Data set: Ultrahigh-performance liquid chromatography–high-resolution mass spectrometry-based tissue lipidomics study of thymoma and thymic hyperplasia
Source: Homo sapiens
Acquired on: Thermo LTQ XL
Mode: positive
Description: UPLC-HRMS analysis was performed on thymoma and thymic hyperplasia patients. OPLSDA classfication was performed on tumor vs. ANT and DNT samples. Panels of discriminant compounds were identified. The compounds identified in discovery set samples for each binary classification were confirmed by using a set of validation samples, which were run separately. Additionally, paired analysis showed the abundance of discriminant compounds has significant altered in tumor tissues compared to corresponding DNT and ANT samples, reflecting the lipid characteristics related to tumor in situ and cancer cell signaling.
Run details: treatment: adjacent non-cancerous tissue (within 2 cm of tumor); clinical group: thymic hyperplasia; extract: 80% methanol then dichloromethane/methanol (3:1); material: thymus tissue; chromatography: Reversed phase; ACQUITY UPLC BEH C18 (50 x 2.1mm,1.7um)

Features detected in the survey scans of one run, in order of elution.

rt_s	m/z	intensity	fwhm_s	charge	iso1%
12	102.126	9.3e3	17	-	-
18	113.107	3.7e4	11	1	4
22	332.331	1.7e4	15	-	-
23	384.360	1.2e4	18	1	26
23	485.466	7.8e3	10	1	27
24	384.336	1.1e4	9	-	-
24	429.421	9.9e3	5	-	-
24	368.425	6.8e3	16	-	-
24	102.130	6.6e3	12	-	-
25	330.337	1.9e4	15	-	-
26	808.450	5.7e4	4	-	-
26	767.686	4.5e4	4	1	44
26	809.050	4.0e4	4	-	-
26	358.368	3.6e4	15	-	-
26	808.247	2.3e4	4	-	-
26	809.250	2.1e4	5	-	-
26	675.675	2.0e4	4	1	45
26	382.331	1.8e4	11	-	-
26	412.378	1.3e4	8	-	-
26	356.352	1.1e4	11	-	-
26	336.326	7.6e3	7	-	-
26	428.337	7.2e3	5	-	-
26	356.316	6.5e3	15	-	-
27	1011.062	5.8e4	6	1	12
27	789.668	4.3e4	4	-	-
27	1010.057	3.9e4	4	-	-
27	808.849	3.8e4	6	-	-
27	999.556	2.8e4	7	-	-
27	999.803	2.3e4	4	-	-
27	1006.054	1.4e4	6	-	-
27	1005.807	9.8e3	8	-	-
28	182.104	1.6e4	6	-	-
28	413.265	1.3e4	7	-	-
28	200.175	1.1e4	6	-	-
28	1020.567	1.1e4	8	2	151
28	436.282	8.5e3	4	-	-
29	358.201	5.9e4	6	-	-
29	218.139	2.3e4	6	-	-
29	564.357	1.9e4	5	-	-
29	338.329	1.7e4	12	-	-
